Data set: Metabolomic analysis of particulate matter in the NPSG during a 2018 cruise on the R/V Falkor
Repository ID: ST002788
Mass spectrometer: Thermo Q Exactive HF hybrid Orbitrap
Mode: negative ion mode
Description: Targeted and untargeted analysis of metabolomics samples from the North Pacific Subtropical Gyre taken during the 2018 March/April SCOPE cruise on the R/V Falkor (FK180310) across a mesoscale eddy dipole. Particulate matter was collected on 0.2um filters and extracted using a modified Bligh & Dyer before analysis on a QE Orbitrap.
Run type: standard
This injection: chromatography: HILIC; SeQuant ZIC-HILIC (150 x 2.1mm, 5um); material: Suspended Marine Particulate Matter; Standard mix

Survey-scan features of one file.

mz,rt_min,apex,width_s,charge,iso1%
67.029,12.98,2.2e5,14,-,-
114.018,12.98,1.9e5,39,-,-
202.073,12.98,1.6e5,49,-,-
61.998,12.98,1.5e5,5,-,-
133.040,12.98,1.5e5,14,-,-
96.055,12.98,1.5e5,14,-,-
83.993,12.98,1.4e5,34,-,-
84.008,12.98,1.4e5,25,-,-
108.055,12.98,1.4e5,8,-,-
213.089,12.98,1.1e5,15,-,-
228.089,12.98,1.1e5,8,-,-
94.029,12.98,1.1e5,6,-,-
123.019,12.98,1.0e5,13,-,-
133.059,12.98,8.5e4,17,-,-
120.019,12.98,8.4e4,6,-,-
191.093,12.98,8.0e4,5,-,-
146.054,12.98,7.9e4,4,-,-
120.056,12.99,5.2e5,16,-,-
171.067,12.99,3.9e5,22,-,-
61.002,12.99,3.8e5,7,-,-
159.067,12.99,3.7e5,15,-,-
124.051,12.99,3.1e5,15,-,-
175.062,12.99,3.1e5,11,-,-
110.035,12.99,2.7e5,15,-,-
187.062,12.99,2.6e5,14,-,-
121.040,12.99,2.3e5,5,-,-
125.035,12.99,2.2e5,38,-,-
149.046,12.99,2.1e5,21,-,-
161.046,12.99,1.6e5,14,-,-
119.024,12.99,1.4e5,8,-,-
164.046,12.99,1.4e5,10,-,-
139.050,12.99,9.1e4,10,-,-
98.035,12.99,8.7e4,5,-,-
60.979,13.01,2.0e5,35,-,-
227.334,13.01,2.0e5,6,-,-
196.062,13.01,8.0e4,6,-,-
129.091,13.02,1.0e5,21,-,-
312.398,13.02,1.0e5,10,-,-
190.073,13.04,1.5e5,62,-,-
143.070,13.04,8.6e4,12,-,-
101.023,13.05,8.0e4,5,-,-
60.957,13.07,2.4e5,22,-,-
311.398,13.07,1.2e5,13,-,-
117.003,13.07,1.0e5,6,-,-
237.124,13.07,7.7e4,10,-,-
165.077,13.08,1.2e5,14,-,-
194.969,13.08,1.0e5,29,-,-
141.965,13.08,7.6e4,6,-,-
61.027,13.10,2.6e5,10,-,-
60.974,13.10,1.5e5,41,-,-
150.030,13.10,1.1e5,19,-,-
300.924,13.11,9.3e4,8,-,-
99.019,13.13,1.4e5,5,-,-
96.008,13.13,1.1e5,10,-,-
164.082,13.13,1.1e5,14,-,-
140.046,13.13,1.0e5,6,-,-
96.969,13.14,1.1e5,13,-,-
148.051,13.16,5.6e5,8,-,-
135.944,13.16,3.6e5,38,-,-
90.009,13.16,3.4e5,26,-,-
97.039,13.16,2.2e5,45,-,-
69.008,13.16,1.9e5,10,-,-
127.039,13.16,1.2e5,18,-,-
256.947,13.16,1.2e5,105,-,-
84.019,13.16,1.1e5,6,-,-
133.013,13.17,4.8e5,16,-,-
177.077,13.20,2.4e5,9,-,-
164.046,13.20,1.3e5,14,-,-
152.046,13.20,1.1e5,12,-,-
134.984,13.22,9.8e4,6,-,-
214.080,13.22,8.1e4,13,-,-
103.002,13.23,4.8e5,48,-,-
61.002,13.23,3.8e5,5,-,-
131.035,13.25,5.6e5,10,-,-
122.035,13.25,4.6e5,18,-,-
163.062,13.25,4.4e5,19,-,-
61.027,13.25,3.0e5,24,-,-
198.078,13.25,2.1e5,22,-,-
161.046,13.25,1.5e5,14,-,-
184.062,13.25,1.3e5,14,-,-
138.030,13.25,9.4e4,8,-,-
188.057,13.25,8.5e4,8,-,-
130.040,13.26,4.8e5,11,-,-
123.055,13.26,3.0e5,23,-,-
119.024,13.26,1.4e5,9,-,-
60.870,13.29,5.2e5,17,-,-
146.035,13.29,1.4e5,28,-,-
157.051,13.31,4.2e5,9,-,-
201.077,13.31,1.4e5,27,-,-
100.039,13.31,1.1e5,17,-,-
80.916,13.32,1.9e5,20,-,-
207.953,13.32,1.4e5,23,-,-
78.918,13.32,1.2e5,10,-,-
85.028,13.32,1.0e5,15,-,-
92.024,13.34,4.7e5,9,-,-
84.008,13.34,1.1e5,4,-,-
174.974,13.34,8.1e4,17,-,-
67.029,13.35,9.0e4,7,-,-
135.970,13.37,8.8e4,10,-,-
157.015,13.38,1.4e5,30,-,-
101.034,13.38,9.0e4,7,-,-
61.003,13.41,2.7e5,14,-,-
134.985,13.44,1.2e5,41,-,-
137.035,13.44,1.1e5,12,-,-
172.062,13.47,2.4e5,5,-,-
202.073,13.47,1.9e5,5,-,-
89.013,13.47,1.7e5,10,-,-
210.078,13.47,1.4e5,7,-,-
183.067,13.47,1.4e5,10,-,-
127.896,13.49,9.4e4,14,-,-
96.976,13.50,1.4e5,53,-,-
60.974,13.53,1.7e5,39,-,-
156.942,13.53,1.1e5,12,-,-
198.956,13.53,1.0e5,7,-,-
311.398,13.55,9.8e4,15,-,-
60.870,13.56,5.2e5,20,-,-
84.008,13.58,1.5e5,11,-,-
96.969,13.58,1.1e5,16,-,-
99.044,13.58,1.1e5,9,-,-
129.018,13.58,6.9e4,6,-,-
61.017,13.60,5.4e5,11,-,-
250.963,13.60,1.1e5,13,-,-
173.977,13.61,9.0e4,6,-,-
61.009,13.63,1.6e5,29,-,-
134.984,13.63,1.3e5,41,-,-
194.969,13.64,1.3e5,17,-,-
310.897,13.69,1.2e5,16,-,-
148.051,13.70,6.5e5,5,-,-
68.013,13.70,6.4e5,6,-,-
92.024,13.70,6.2e5,6,-,-
65.013,13.70,5.1e5,8,-,-
163.062,13.70,5.0e5,5,-,-
122.035,13.70,4.5e5,5,-,-
107.024,13.70,4.4e5,4,-,-
123.055,13.70,4.0e5,5,-,-
124.051,13.70,3.2e5,6,-,-
95.024,13.70,2.9e5,5,-,-
147.067,13.70,2.8e5,7,-,-
186.078,13.70,2.3e5,7,-,-
138.066,13.70,2.2e5,6,-,-
177.077,13.70,2.0e5,7,-,-
65.997,13.70,2.0e5,9,-,-
93.008,13.70,1.5e5,7,-,-
111.019,13.70,1.4e5,5,-,-
161.081,13.70,1.4e5,23,-,-
166.054,13.70,1.4e5,38,-,-
203.093,13.70,1.1e5,13,-,-
311.398,13.70,1.1e5,5,-,-
173.082,13.70,9.6e4,10,-,-
121.051,13.72,4.8e5,5,-,-
133.051,13.72,2.8e5,5,-,-
144.056,13.72,1.7e5,10,-,-
96.969,13.72,9.7e4,12,-,-
214.080,13.72,8.5e4,9,-,-
131.035,13.73,4.2e5,9,-,-
120.056,13.73,4.2e5,5,-,-
171.067,13.73,4.0e5,5,-,-
118.040,13.73,3.7e5,9,-,-
146.071,13.73,2.0e5,5,-,-
172.062,13.73,1.4e5,6,-,-
80.916,13.73,1.2e5,27,-,-
135.970,13.73,8.7e4,17,-,-
223.046,13.75,9.8e4,5,-,-
100.039,13.75,9.6e4,9,-,-
117.003,13.75,8.0e4,7,-,-
215.092,13.75,6.9e4,5,-,-
100.984,13.76,4.7e5,5,-,-
99.019,13.76,8.6e4,9,-,-
367.037,13.79,1.2e5,7,-,-
61.009,13.81,1.6e5,23,-,-
171.991,13.81,1.6e5,10,-,-
213.073,13.81,1.1e5,23,-,-
76.997,13.85,1.3e5,25,-,-
89.023,13.85,8.6e4,9,-,-
129.018,13.85,6.8e4,4,-,-
74.024,13.87,1.7e5,28,-,-
124.980,13.87,1.3e5,7,-,-
207.953,13.87,1.1e5,9,-,-
192.976,13.87,1.1e5,10,-,-
84.008,13.87,1.1e5,20,-,-
311.398,13.87,9.4e4,5,-,-
569.070,13.87,7.2e4,5,-,-
198.955,13.88,8.9e4,5,-,-
328.906,13.88,8.8e4,5,-,-
227.333,13.90,1.7e5,9,-,-
60.869,13.91,5.3e5,5,-,-
61.010,13.91,1.4e5,17,-,-
367.036,13.94,6.5e4,5,-,-
149.046,13.96,1.4e5,9,-,-
114.019,13.96,1.1e5,6,-,-
205.072,13.96,8.9e4,7,-,-
125.899,13.97,1.5e5,21,-,-
115.039,13.97,1.2e5,6,-,-
65.013,13.99,5.6e5,5,-,-
136.051,13.99,5.5e5,5,-,-
150.066,13.99,4.1e5,5,-,-
162.066,13.99,2.4e5,5,-,-
161.046,13.99,1.2e5,6,-,-
252.921,14.02,4.0e5,5,-,-
196.927,14.03,4.3e5,4,-,-
254.919,14.03,1.7e5,4,-,-
78.918,14.03,9.0e4,5,-,-
176.932,14.05,4.8e5,5,-,-
116.933,14.05,4.1e5,77,-,-
61.036,14.05,1.9e5,33,-,-
76.969,14.06,3.2e5,217,-,-
186.078,14.06,1.8e5,14,-,-
130.040,14.08,5.4e5,5,-,-
258.874,14.08,4.9e5,28,-,-
133.051,14.08,3.6e5,6,-,-
150.066,14.08,3.1e5,4,-,-
161.934,14.08,1.3e5,5,-,-
336.846,14.11,3.4e5,25,-,-
100.959,14.11,2.9e5,21,-,-
87.008,14.11,2.6e5,7,-,-
96.888,14.11,2.5e5,16,-,-
214.917,14.11,1.8e5,6,-,-
75.008,14.11,1.7e5,11,-,-
95.983,14.12,6.2e5,12,-,-
272.855,14.12,3.4e5,28,-,-
60.974,14.12,2.1e5,12,-,-
317.861,14.15,6.4e5,15,-,-
414.828,14.15,3.7e5,13,-,-
332.838,14.15,3.4e5,13,-,-
316.871,14.15,2.5e5,13,-,-
198.918,14.15,2.3e5,7,-,-
318.857,14.17,6.4e5,15,-,-
120.056,14.17,6.3e5,14,-,-
136.051,14.17,6.0e5,13,-,-
81.045,14.17,6.0e5,6,-,-
82.029,14.17,5.7e5,14,-,-
134.035,14.17,5.5e5,15,-,-
82.040,14.17,4.5e5,21,-,-
157.051,14.17,4.0e5,24,-,-
227.329,14.17,3.5e5,13,-,-
162.066,14.17,3.4e5,11,-,-
95.951,14.18,3.8e5,22,-,-
227.881,14.18,3.4e5,14,-,-
138.943,14.18,2.4e5,27,-,-
81.952,14.20,3.7e5,16,-,-
352.811,14.20,2.9e5,18,-,-
292.895,14.20,2.9e5,9,-,-
548.746,14.20,2.6e5,6,-,-
527.826,14.20,2.2e5,8,-,-
450.778,14.20,2.1e5,12,-,-
625.793,14.20,2.1e5,9,-,-
510.799,14.21,4.2e5,11,-,-
198.927,14.21,2.5e5,8,-,-
220.890,14.21,2.1e5,22,-,-
434.815,14.23,5.0e5,13,-,-
80.964,14.23,3.4e5,6,-,-
326.349,14.23,2.9e5,5,-,-
107.944,14.23,2.0e5,7,-,-
66.009,14.24,5.9e5,13,-,-
326.848,14.24,5.7e5,9,-,-
533.769,14.24,4.7e5,13,-,-
276.865,14.24,3.4e5,14,-,-
96.870,14.24,2.4e5,22,-,-
97.047,14.24,2.2e5,10,-,-
219.893,14.26,3.1e5,19,-,-
283.264,14.26,2.8e5,23,-,-
234.907,14.26,2.3e5,19,-,-
325.849,14.27,6.1e5,21,-,-
115.075,14.29,4.1e5,5,-,-
227.332,14.29,3.3e5,13,-,-
60.975,14.29,1.7e5,8,-,-
338.831,14.30,5.8e5,21,-,-
73.028,14.30,1.7e5,10,-,-
60.956,14.32,3.3e5,66,-,-
61.998,14.33,2.2e5,6,-,-
130.040,14.35,4.0e5,5,-,-
133.051,14.35,3.4e5,9,-,-
171.067,14.35,3.0e5,19,-,-
107.043,14.35,2.8e5,8,-,-
134.035,14.36,5.9e5,8,-,-
65.013,14.36,5.6e5,8,-,-
96.714,14.36,5.2e5,5,-,-
274.888,14.36,5.0e5,29,-,-
238.879,14.36,3.5e5,30,-,-
110.035,14.36,3.4e5,5,-,-
147.067,14.36,2.8e5,14,-,-
276.885,14.38,2.1e5,6,-,-
254.894,14.38,1.8e5,8,-,-
61.027,14.39,3.9e5,38,-,-
227.328,14.39,2.4e5,10,-,-
115.039,14.41,1.3e5,24,-,-
157.015,14.41,1.2e5,32,-,-
118.040,14.42,5.5e5,13,-,-
60.957,14.42,2.9e5,9,-,-
95.979,14.42,1.8e5,14,-,-
214.917,14.42,1.5e5,10,-,-
105.935,14.44,2.8e5,24,-,-
210.908,14.45,3.6e5,28,-,-
252.921,14.45,3.6e5,24,-,-
61.037,14.45,1.5e5,14,-,-
60.947,14.47,3.8e5,22,-,-
61.036,14.47,2.5e5,34,-,-
254.919,14.47,2.1e5,19,-,-
129.055,14.47,1.3e5,22,-,-
154.965,14.48,1.2e5,5,-,-
134.071,14.48,1.0e5,25,-,-
93.033,14.50,3.0e5,113,-,-
96.941,14.50,1.9e5,5,-,-
60.974,14.50,1.6e5,38,-,-
218.944,14.50,1.6e5,7,-,-
107.043,14.51,2.8e5,8,-,-
101.060,14.51,2.3e5,25,-,-
253.922,14.51,1.8e5,21,-,-
198.078,14.51,1.7e5,19,-,-
177.077,14.53,1.4e5,35,-,-
171.138,14.53,1.0e5,11,-,-
196.927,14.54,4.3e5,22,1,18
60.870,14.56,5.3e5,9,-,-
61.009,14.57,1.8e5,15,-,-
89.023,14.59,9.0e4,8,-,-
147.029,14.59,7.2e4,6,-,-
61.009,14.62,1.6e5,25,-,-
96.008,14.62,1.3e5,8,-,-
90.009,14.63,2.5e5,5,-,-
227.327,14.63,1.3e5,6,-,-
135.055,14.65,8.9e4,8,-,-
127.039,14.66,9.0e4,10,-,-
97.040,14.68,1.7e5,25,-,-
114.019,14.68,1.5e5,10,-,-
138.030,14.68,7.8e4,9,-,-
61.027,14.69,2.8e5,21,-,-
121.028,14.69,1.4e5,55,-,-
171.067,14.71,3.8e5,15,-,-
118.040,14.71,3.1e5,12,-,-
346.872,14.71,2.0e5,47,-,-
146.071,14.71,1.7e5,27,-,-
190.073,14.71,1.7e5,9,-,-
133.040,14.71,1.7e5,16,-,-
78.918,14.71,1.2e5,20,-,-
146.035,14.71,1.1e5,8,-,-
140.965,14.72,3.9e5,22,-,-
152.046,14.72,1.1e5,9,-,-
134.984,14.72,1.1e5,11,-,-
174.974,14.72,7.8e4,5,-,-
156.942,14.75,9.1e4,15,-,-
207.953,14.75,8.6e4,14,-,-
208.949,14.77,1.1e5,11,-,-
85.028,14.77,9.7e4,8,-,-
117.019,14.77,6.8e4,10,-,-
101.034,14.78,9.3e4,22,-,-
173.082,14.78,9.2e4,20,-,-
107.024,14.80,2.9e5,8,-,-
108.019,14.80,2.0e5,27,-,-
99.019,14.80,1.6e5,18,-,-
111.019,14.80,1.5e5,5,-,-
198.956,14.80,1.0e5,21,-,-
96.056,14.80,9.3e4,6,-,-
140.046,14.80,7.0e4,10,-,-
60.975,14.81,1.3e5,10,-,-
60.957,14.83,2.5e5,16,-,-
131.035,14.84,5.4e5,6,-,-
130.040,14.84,5.0e5,5,-,-
133.051,14.84,3.5e5,5,-,-
90.009,14.84,3.4e5,5,-,-
121.040,14.84,2.8e5,5,-,-
172.062,14.84,2.1e5,9,-,-
144.056,14.84,2.0e5,37,-,-
89.013,14.84,1.8e5,9,-,-
119.024,14.84,1.6e5,15,-,-
100.039,14.84,1.1e5,26,-,-
150.030,14.84,9.2e4,10,-,-
328.906,14.86,8.8e4,7,-,-
117.003,14.86,8.4e4,14,-,-
129.091,14.86,8.4e4,11,-,-
135.970,14.89,1.1e5,19,-,-
61.009,14.91,1.6e5,21,-,-
60.870,14.92,5.2e5,15,-,-
158.007,14.92,8.8e4,14,-,-
127.039,14.92,8.2e4,7,-,-
194.969,14.92,7.6e4,4,-,-
123.901,14.94,3.8e5,85,-,-
134.960,14.95,1.7e5,42,-,-
311.897,14.95,1.3e5,12,-,-
76.997,14.95,1.2e5,37,-,-
60.957,14.97,2.2e5,11,-,-
189.078,14.98,2.6e5,5,-,-
61.036,14.98,1.9e5,63,-,-
146.035,14.98,1.7e5,5,-,-
61.010,14.98,1.6e5,35,-,-
116.024,14.98,9.5e4,8,-,-
256.947,15.00,1.2e5,25,-,-
348.870,15.00,1.2e5,13,-,-
166.054,15.00,1.2e5,30,-,-
61.027,15.01,2.7e5,13,-,-
146.071,15.01,1.6e5,8,-,-
187.062,15.01,1.6e5,11,-,-
172.062,15.01,1.1e5,5,-,-
140.965,15.04,4.2e5,13,-,-
194.930,15.04,1.5e5,11,-,-
249.970,15.04,1.3e5,32,-,-
80.916,15.06,1.1e5,8,-,-
100.039,15.06,1.0e5,9,-,-
61.005,15.09,1.2e5,12,-,-
157.122,15.10,2.4e5,5,-,-
128.967,15.10,2.0e5,28,-,-
